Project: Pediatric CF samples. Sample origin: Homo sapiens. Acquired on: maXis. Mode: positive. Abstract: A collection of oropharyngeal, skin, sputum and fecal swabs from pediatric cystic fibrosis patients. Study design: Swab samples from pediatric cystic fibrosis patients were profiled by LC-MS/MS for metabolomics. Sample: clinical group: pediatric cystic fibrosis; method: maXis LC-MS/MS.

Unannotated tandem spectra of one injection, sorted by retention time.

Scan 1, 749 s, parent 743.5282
117.0918:110 175.1267:104 226.9511:150 233.1745:111 235.1621:81 255.1516:81 291.2190:111 397.3837:131 438.2752:89 447.2888:260 467.7997:81 496.3406:81 505.4407:87 506.3306:99 563.3702:144 677.5694:104 679.4615:122 737.5032:104 739.6216:84 740.5850:151 741.5876:999 743.5333:197

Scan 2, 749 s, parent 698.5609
95.0461:61 121.1053:70 122.0340:73 175.1136:66 209.1130:177 255.2288:98 283.2710:73 309.2741:62 337.1039:70 397.3794:71 403.2480:63 411.2516:103 413.2695:62 415.2877:108 439.3656:66 549.4329:81 559.5059:64 560.5095:124 561.4916:84 695.5317:197 696.5853:180 698.5630:999

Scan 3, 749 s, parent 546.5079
113.0572:52 132.1011:55 193.1222:50 207.1068:43 218.0958:54 220.9165:44 224.1715:56 227.2021:189 228.0874:41 228.2009:38 233.0789:38 261.1509:44 283.2593:999 283.3057:75 284.2668:184 285.2642:45 325.1220:44 337.1078:85 338.1078:33 339.3512:45 432.3906:43

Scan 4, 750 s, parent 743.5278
115.0783:235 157.1210:170 161.1330:110 175.1277:100 233.1733:211 235.1694:129 247.8276:187 273.1794:170 283.2690:120 307.2652:208 337.1071:106 397.3875:134 447.2963:135 496.3299:157 505.3257:99 554.3762:104 674.5145:155 675.5046:115 739.6026:122 740.5057:104 740.6115:120 741.5813:999

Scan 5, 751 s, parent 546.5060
93.0699:46 95.0829:56 97.1055:63 117.0690:40 123.1155:47 133.0994:50 148.9615:41 169.1234:34 175.0296:42 184.8915:37 221.1827:35 227.1981:146 233.0696:60 255.2285:52 283.2600:999 284.2629:180 285.2611:52 310.1589:41 319.2373:42 337.1064:174 338.1102:40 543.3632:38

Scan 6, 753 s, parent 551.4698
81.0707:91 91.0543:85 133.0983:303 134.1005:57 148.1236:63 175.1081:69 190.8907:53 193.1194:66 226.9526:52 227.1386:66 227.2061:67 243.1301:93 262.2516:61 282.3178:130 295.1551:81 300.2354:56 337.0976:117 368.1682:53 378.9749:68 381.2614:88 549.4815:372 551.4645:999

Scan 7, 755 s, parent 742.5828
175.1348:145 243.1420:138 255.2301:190 307.2617:210 308.2294:141 313.1924:192 389.2488:259 397.3869:136 438.7824:196 456.2427:155 496.3305:178 506.3427:170 524.3342:260 563.3632:171 621.4271:175 640.4274:164 737.5159:191 739.5410:373 739.6086:238 740.5074:248 740.6224:253 742.5880:999

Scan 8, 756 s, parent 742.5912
175.1306:234 207.0959:184 226.9467:454 283.2592:167 286.8717:210 307.2642:328 329.1935:272 395.3693:199 397.3814:242 403.2376:161 411.3604:270 438.1329:183 455.2370:183 485.3431:159 505.3334:322 545.3823:245 600.5035:190 621.4185:308 677.6056:186 739.5970:529 740.5952:487 742.5847:999

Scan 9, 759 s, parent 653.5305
96.0871:19 165.1578:17 169.0818:17 213.1108:22 243.1678:22 255.2365:24 256.2356:20 257.2359:22 283.2638:40 295.1982:30 301.3043:22 317.1758:21 337.1035:999 338.1037:192 339.1101:46 341.2193:23 343.2278:18 369.2377:33 371.2475:17 397.3136:19 651.5399:56 653.5319:688

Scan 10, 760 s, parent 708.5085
117.0905:64 153.0892:83 233.1698:67 251.1222:64 267.1542:70 279.1580:95 337.1028:68 365.1354:925 366.1324:77 439.1982:71 495.2625:597 496.2629:220 551.3275:999 552.3261:333 553.3364:63 607.3922:860 608.3993:358 609.3931:167 663.4521:706 664.4595:395 705.5573:65 706.5944:69

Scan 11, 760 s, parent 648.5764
81.0690:21 91.0574:22 163.1098:20 183.2169:25 201.1631:48 239.0610:21 251.1241:28 255.2305:994 256.2315:137 257.2393:31 267.1226:24 283.2636:115 297.2765:52 307.1806:20 309.2844:46 319.1899:67 337.1031:999 338.1207:65 340.3314:26 421.3907:25 497.3284:20 648.5830:20

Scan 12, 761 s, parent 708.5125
207.1358:73 268.1637:58 311.2917:60 337.1097:58 361.2350:69 365.1371:999 366.1407:131 367.1409:61 395.2519:63 495.2654:683 496.2669:207 551.3306:855 552.3313:364 553.3422:106 607.3918:814 608.3982:255 663.4518:515 664.4585:203 665.4583:58 705.5648:124 706.5729:77 708.5056:67

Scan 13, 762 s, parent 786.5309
95.0854:42 124.0866:999 125.0888:112 126.0951:45 137.1371:42 184.0739:105 221.1067:32 234.1239:30 262.2566:94 277.2150:36 307.2582:47 385.2256:30 413.3906:33 445.2222:41 491.3849:35 600.5465:32 718.6242:34 764.1815:42 764.5188:42 782.5704:48 783.5779:118 783.6421:40

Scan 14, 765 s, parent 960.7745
220.1767:80 226.9501:209 240.1943:87 254.1468:79 291.1990:108 302.2115:106 306.2173:90 309.2793:999 310.2780:183 311.2844:96 313.1928:73 319.1973:83 343.2030:78 353.3094:213 365.1376:126 427.2317:77 442.3429:74 570.4512:74 605.4511:102 630.7191:87 957.6846:75 958.6862:73

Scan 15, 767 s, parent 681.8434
117.0913:72 175.1309:102 233.1757:170 291.2135:108 337.1025:534 338.1042:114 365.1328:999 366.1379:413 389.2522:84 438.2888:73 447.2892:132 448.2974:75 505.3345:120 551.3229:87 607.3874:302 608.3950:100 621.4183:78 663.4521:541 664.4572:381 665.4609:101 679.4608:78 679.5406:72

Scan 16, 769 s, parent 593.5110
87.9792:14 158.9618:15 199.1343:16 199.1595:12 203.1420:12 226.9414:21 255.2828:13 283.1703:17 283.2661:22 285.1814:16 311.1979:61 311.2390:13 312.3193:14 313.2130:15 315.1928:13 325.0207:16 393.2274:18 400.9935:11 486.9991:15 591.3827:16 593.5084:999

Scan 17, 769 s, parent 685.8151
115.0756:295 117.0904:603 157.1202:574 175.1328:738 186.1230:400 215.1465:480 233.1740:601 234.1799:292 255.1534:329 273.1877:545 380.2435:485 389.2530:747 409.2609:388 447.2930:999 448.2927:359 503.3156:410 505.3264:734 563.3782:569 621.4232:408 666.6389:344 679.4597:743 680.4612:383

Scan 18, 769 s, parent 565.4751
150.0983:81 158.9613:157 226.9444:144 228.9465:82 233.0282:84 249.1062:66 250.1177:69 251.1216:63 253.1045:67 256.2317:48 261.1092:51 284.2578:60 284.3519:59 299.3134:51 310.3274:149 325.2085:53 327.3256:49 337.1016:69 355.2794:56 563.4678:77 565.4780:999

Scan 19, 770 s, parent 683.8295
115.0748:439 117.0903:999 157.1228:493 175.1312:740 186.1241:821 233.1732:956 291.2141:491 337.1059:352 365.1374:563 366.1371:694 389.2500:440 447.2907:729 448.2967:357 467.3108:369 505.3330:863 563.3758:809 608.3888:478 621.4186:612 663.4502:541 664.4581:829 679.4535:654 681.5424:406

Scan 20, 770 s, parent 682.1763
117.0911:184 175.1316:229 186.1207:63 215.1466:68 215.1578:75 233.1738:202 234.1795:64 337.1027:571 338.1039:132 365.1334:999 366.1358:320 389.2495:84 447.2942:163 505.3312:91 506.3387:66 551.3387:66 563.3729:127 607.3879:150 621.4219:167 663.4517:308 664.4565:188 679.4584:73

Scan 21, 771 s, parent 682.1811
117.0907:216 157.1233:76 175.1320:200 186.1226:70 233.1754:244 291.2171:143 337.1045:441 338.1055:153 365.1361:999 366.1392:217 389.2487:107 447.2923:142 467.3082:71 505.3316:112 563.3752:114 607.3911:174 608.3882:74 621.4180:153 663.4525:270 664.4573:113 665.4699:68 679.4530:164

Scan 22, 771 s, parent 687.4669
117.0904:147 157.1190:88 175.1336:130 186.1233:156 233.1729:172 244.1658:72 273.1844:71 380.2461:83 390.2513:74 409.2695:123 409.7750:108 438.2870:110 447.2914:191 448.3013:78 467.3072:99 505.3327:127 563.3759:133 621.4144:148 622.4225:109 679.4632:118 685.4359:999 687.4669:458

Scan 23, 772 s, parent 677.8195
87.0454:28 117.0891:28 175.1331:94 226.9535:29 233.1757:28 337.1034:579 338.1111:57 365.1345:999 366.1393:205 367.1454:23 447.2979:48 495.2640:134 496.2684:57 505.3427:23 551.3231:236 551.3973:27 607.3901:129 608.3868:41 621.4173:45 663.4509:108 664.4428:51 675.5261:35

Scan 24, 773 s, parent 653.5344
107.0875:20 183.1022:26 195.1009:35 213.1145:28 255.2283:18 256.2382:30 259.1704:25 277.1550:18 277.1912:17 283.2608:33 293.2159:17 295.1936:27 307.2619:40 317.1730:83 337.1033:999 338.1062:127 339.1086:20 343.2228:17 373.2399:19 651.4969:20 651.5568:92 653.5328:388

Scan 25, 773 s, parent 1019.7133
117.0917:140 157.1218:153 175.1320:143 186.1237:138 233.1759:206 234.1691:106 331.7234:111 360.2470:122 447.2889:133 505.3489:190 561.3691:105 677.4594:110 737.4909:188 795.5417:196 851.5648:103 911.6283:115 1015.7299:117 1016.2288:412 1016.7281:999 1017.2321:649 1017.7445:455 1019.7148:801

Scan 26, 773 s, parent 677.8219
99.0800:21 117.0908:40 133.0989:22 157.1200:28 175.1308:46 192.1609:21 226.9493:30 233.1754:51 337.1032:496 338.1031:123 365.1350:999 366.1382:270 367.1425:42 367.2622:26 425.3109:30 551.3260:40 607.3871:65 621.4063:21 663.4553:186 664.4527:62 674.8460:21 675.5306:28

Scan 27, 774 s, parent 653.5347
177.0940:14 183.0998:18 195.1045:37 259.1700:22 267.1600:16 277.1801:29 277.2273:15 283.2643:24 295.1903:15 303.2015:13 307.2634:49 317.1742:19 329.2461:21 337.1037:999 338.1039:188 339.1121:67 343.2195:29 366.1295:16 651.4979:16 651.5505:82 651.9316:14 653.5287:340

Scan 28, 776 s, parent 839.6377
79.0547:218 115.0760:420 117.0785:188 175.1283:484 203.1809:196 233.1766:477 244.1580:201 311.3011:422 447.2972:282 467.8165:182 496.3243:333 555.3952:202 682.6287:216 737.5070:228 771.5743:204 777.5479:184 836.6456:219 836.7325:360 837.6202:249 837.6767:206 837.7209:295 839.6467:999

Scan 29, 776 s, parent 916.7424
118.0921:70 143.1070:40 175.1328:54 226.9476:63 302.2027:50 309.2755:999 310.2787:159 365.1479:62 379.2377:46 496.3445:42 575.5085:46 592.4790:52 616.4645:40 621.2247:46 633.4921:44 728.4906:41 747.5856:54 771.5688:66 795.5298:43 913.6708:106 914.6898:93 916.7307:220

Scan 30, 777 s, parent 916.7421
95.0477:78 117.0897:62 119.0891:63 157.1041:62 187.1438:76 213.1591:59 226.9563:100 291.1251:71 309.2774:999 310.2776:371 337.1029:79 365.1349:121 433.3455:61 597.4974:115 617.4821:101 633.4930:74 861.9342:65 913.6646:194 913.7242:137 913.7845:62 914.6710:98 914.7374:88

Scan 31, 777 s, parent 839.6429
117.0886:257 157.1232:219 226.9522:245 233.1792:249 291.2143:161 311.2918:193 331.7421:168 438.7938:142 447.2964:168 496.8314:192 505.3405:156 564.3705:195 608.9304:138 834.5645:139 835.6195:148 835.6889:249 836.7205:224 837.5720:155 837.6121:188 837.6657:281 837.7159:300 839.6424:999

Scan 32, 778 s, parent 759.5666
117.0904:769 118.0936:301 157.1244:402 159.1392:212 175.1324:999 186.1244:326 233.1733:757 244.1632:435 255.1570:255 291.2169:225 302.2050:306 380.2452:293 389.2543:405 398.2862:225 427.2921:264 447.2924:407 505.3299:456 563.3828:440 621.4113:318 679.4662:330 737.5054:390 757.5922:212

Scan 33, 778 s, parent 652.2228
255.2323:44 256.2350:14 337.1038:999 338.1068:215 339.1115:21 649.5343:19 649.5695:17

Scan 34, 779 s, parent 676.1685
87.0439:24 115.0757:42 117.0893:55 157.1210:29 175.1307:27 214.1422:25 226.9490:35 231.1615:28 233.1722:66 281.2420:27 309.2802:34 337.1024:516 338.1029:39 365.1329:999 366.1385:97 367.3513:34 447.2918:26 448.2907:42 505.3362:32 663.4523:26 673.5420:116 674.5405:67

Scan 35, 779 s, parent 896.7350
121.1036:118 177.1210:90 199.1509:72 203.0648:99 217.1952:99 272.2700:73 283.2608:999 309.2456:104 311.2185:81 337.1075:295 365.1307:156 367.3572:100 377.9495:76 415.3341:126 526.4366:75 532.6822:85 738.5614:80 787.6512:75 838.6309:114 893.7272:272 894.6425:73 896.7365:419

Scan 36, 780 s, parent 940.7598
117.0885:79 119.0861:110 133.0992:91 141.1576:82 223.1680:99 226.9466:103 283.2625:999 284.2641:242 365.1289:153 387.2602:101 414.3876:100 443.3527:80 597.4804:75 607.0330:91 702.4651:82 869.7083:77 936.7242:89 937.6548:123 937.7021:152 937.7573:119 938.7008:103 940.7595:544

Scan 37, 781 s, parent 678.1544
87.0401:23 115.0742:27 117.0917:88 157.1215:84 175.1322:94 226.9516:31 233.1712:128 269.2205:22 291.2225:22 337.1038:471 338.1074:133 365.1333:999 365.1939:29 366.1352:230 389.2463:26 425.3046:30 483.3622:22 505.3309:36 506.3372:24 663.4475:33 675.5159:36 676.5391:36

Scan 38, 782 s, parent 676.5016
117.0927:37 149.0605:29 157.1217:48 175.1329:87 176.1395:38 226.9521:80 233.1742:41 255.1555:23 291.2133:24 309.2744:34 337.1026:464 338.1079:77 361.2296:53 365.1328:999 366.1364:106 409.2672:45 425.3137:28 447.2904:33 541.3964:42 673.5381:59 674.5112:55 674.5459:54

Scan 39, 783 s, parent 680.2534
99.0818:53 115.0768:61 117.0906:217 157.1212:130 175.1322:239 233.1734:182 251.1826:51 291.2154:110 337.1031:527 338.1052:147 349.2577:91 365.1349:999 366.1369:305 367.1379:49 389.2494:99 425.3157:55 447.2906:150 483.3494:70 505.3348:124 563.3770:105 621.4172:175 677.5679:52

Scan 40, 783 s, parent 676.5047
115.0743:35 157.1242:47 175.1330:81 187.1443:26 215.1415:30 226.9525:46 233.1708:52 291.2130:41 337.1027:489 338.1080:29 361.2384:34 363.2620:30 365.1344:999 365.3147:27 366.1397:196 447.2891:46 505.3342:64 563.3763:32 621.4107:33 663.4542:30 673.5345:85 674.5422:54

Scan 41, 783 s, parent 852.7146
97.0658:87 117.0902:108 133.0894:85 193.1177:94 221.1505:140 233.1706:126 283.2625:999 284.2628:176 295.0767:74 327.2995:81 337.1032:161 395.3638:130 414.3700:96 447.2815:100 539.4531:97 565.4284:126 567.4296:80 764.6361:74 849.5994:93 849.6862:202 850.6895:246 852.7021:343

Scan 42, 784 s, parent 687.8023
117.0910:647 175.1320:506 186.1223:639 215.1441:484 233.1750:709 273.1850:579 313.1984:442 380.2466:435 389.2485:999 409.2714:481 438.2883:569 438.7917:462 447.2923:717 467.3071:721 467.8094:636 496.3281:687 496.8311:480 505.3376:835 563.3743:614 621.4163:524 679.4583:801 687.8011:802

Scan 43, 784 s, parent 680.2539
115.0748:53 117.0908:154 157.1217:76 175.1310:197 186.1227:45 233.1747:168 234.1791:37 244.1616:36 291.2157:99 337.1040:543 338.1076:135 349.2538:45 365.1348:999 366.1376:186 389.2533:46 407.3004:34 447.2918:126 505.3311:89 563.3776:91 621.4162:116 622.4216:39 677.5687:35

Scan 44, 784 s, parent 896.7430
116.0794:58 125.1312:68 129.0924:63 173.1345:72 183.1089:62 191.0993:58 283.2625:999 284.2668:230 323.1717:60 327.2936:76 337.0996:94 348.8688:67 395.3790:62 400.2691:60 413.3769:65 465.3621:72 838.6390:121 892.6805:68 893.6743:69 894.6475:106 894.6976:128 896.7310:361

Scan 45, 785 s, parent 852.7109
117.0892:103 162.1357:92 163.1501:99 165.1246:130 176.1497:95 226.9562:118 227.1628:111 233.1720:183 283.2609:999 284.2699:366 337.1030:150 395.3818:129 414.3757:162 539.4492:99 621.4301:133 720.6096:101 808.0029:118 849.6276:126 849.6888:229 850.6381:111 850.6928:199 852.7137:653

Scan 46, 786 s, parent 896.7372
113.0832:61 219.1793:63 226.9498:87 229.1481:58 233.1176:64 283.1825:69 283.2629:999 284.2635:169 285.2615:111 352.8869:64 415.3321:59 488.8745:64 539.4069:62 555.3829:79 555.4202:63 617.4911:92 679.5364:71 892.6834:86 893.7162:146 894.6626:92 894.7064:97 896.7333:358

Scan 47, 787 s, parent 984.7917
85.1033:94 102.0622:82 119.0862:100 125.1314:95 151.1140:87 201.1121:81 233.1731:83 271.2635:111 283.2642:999 284.2666:172 293.2168:99 315.2777:109 362.9171:129 410.3790:98 541.4028:96 587.4546:91 616.4698:99 980.7736:144 981.7319:97 982.7310:183 982.8032:112 984.7934:534

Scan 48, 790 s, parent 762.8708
115.0762:288 117.0903:459 157.1212:564 175.1326:830 184.0745:273 186.1223:258 215.1442:417 233.1726:657 244.1658:265 447.2958:723 467.8106:255 505.3351:999 554.3688:404 554.8715:271 563.3741:578 575.5015:245 577.5107:252 621.4081:395 679.4576:282 737.5122:502 759.5712:334 760.5714:418

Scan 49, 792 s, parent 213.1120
81.0479:87 95.0717:78 105.0390:48 123.0916:67 132.0580:103 133.0814:211 144.0727:59 170.0729:83 173.0944:230 174.0991:98 178.0474:60 197.1021:59 198.0878:71 213.1110:999

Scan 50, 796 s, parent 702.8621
90.9782:40 107.1073:38 157.1221:40 158.9597:117 176.1303:34 184.0752:43 188.1367:36 195.0082:49 223.1971:37 226.9504:999 227.0853:36 337.2774:43 339.2892:221 340.2871:91 360.2127:35 362.9207:191 364.2556:35 365.1349:243 430.9164:39 566.5536:44 592.8682:38 631.4124:34

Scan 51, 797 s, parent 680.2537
117.0935:19 175.1343:13 176.1399:11 200.9499:17 215.1571:10 226.9493:11 233.1728:12 243.0941:13 337.1042:420 338.1075:107 339.1110:10 365.1349:999 366.1396:268 367.1403:28 389.2524:10 447.2871:21

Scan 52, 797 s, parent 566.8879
90.9779:85 158.9638:313 223.1230:61 226.9494:999 232.9067:59 233.0704:49 247.2435:104 252.1281:74 253.1022:118 255.1037:49 256.1402:54 261.1077:73 282.2753:85 316.9883:68 325.1960:58 326.8105:52 337.1061:331 338.1006:54 430.9106:48 497.8830:74

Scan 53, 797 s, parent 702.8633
125.1323:83 135.1202:98 157.1216:112 158.9622:307 184.0792:198 184.1333:102 187.1316:86 226.9508:954 227.9520:87 228.9406:103 266.2820:118 294.9435:129 339.2921:318 360.1438:85 362.8588:114 362.9294:256 365.1366:999 390.2879:91 430.9167:207 561.3463:85 561.5151:120 562.4812:87

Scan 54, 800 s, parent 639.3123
109.1003:58 288.9179:80 306.8978:40 323.1811:47 325.1968:999 326.1938:77 326.2288:41 337.1032:789 338.0602:42 338.1041:200 343.1574:43 343.2086:44 365.1270:64 400.8529:45 426.8920:46 436.8564:42 443.8398:42 450.8051:44 481.7770:46 487.7711:77 512.7899:41 526.5834:42

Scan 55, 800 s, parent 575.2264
118.0967:68 204.9543:40 233.0774:111 233.1230:38 240.9518:37 243.0978:45 261.1076:461 262.1107:49 263.1177:55 286.3118:39 325.1958:54 337.1025:999 337.9095:41 338.1056:142 365.0965:62 365.1356:717 366.1353:134 367.1504:47 480.8498:38 501.7750:43 528.7744:39 558.3270:47

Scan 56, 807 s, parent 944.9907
163.0629:120 197.1295:147 359.2310:190 365.1237:110 399.0688:143 457.1712:133 460.8535:133 486.7863:129 503.2423:127 549.2991:185 572.3228:124 595.6970:150 633.3374:118 695.6760:194 814.6835:190 833.7635:124 866.9971:150 868.5917:135 887.4465:124 895.8419:181 926.5980:131 944.9919:999

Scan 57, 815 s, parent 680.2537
96.0843:36 192.9408:28 311.0583:30 324.8050:28 337.1017:428 338.1032:158 339.1053:30 365.0609:28 365.1339:999 366.1382:190 367.1566:52 407.0020:26 408.8622:32 486.9922:45 496.6840:32 526.8175:29 528.6842:26 533.8923:28 559.8015:30 602.6765:37 622.6805:25 653.6423:30

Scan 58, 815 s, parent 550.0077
115.9606:154 123.1169:104 154.9970:88 172.9993:93 192.9484:88 214.9202:120 233.0541:68 235.0403:92 250.9339:152 337.1035:999 338.1070:278 346.8430:93 358.8541:103 365.1454:69 385.1817:114 397.9659:81 432.7701:63 433.9391:119 440.8257:76 453.9318:63 499.4668:88 545.9741:66

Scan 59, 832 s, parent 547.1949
133.9674:59 149.0604:36 173.9980:31 233.0779:184 337.0571:27 337.1032:999 338.1104:260 400.0792:29 407.0715:24 410.7848:27 410.9166:29 414.7206:25 417.0771:36 442.4838:31 449.0604:32 468.7886:27 506.9431:26 508.9828:37 521.8038:40 526.9910:27 533.0803:26 542.0226:25
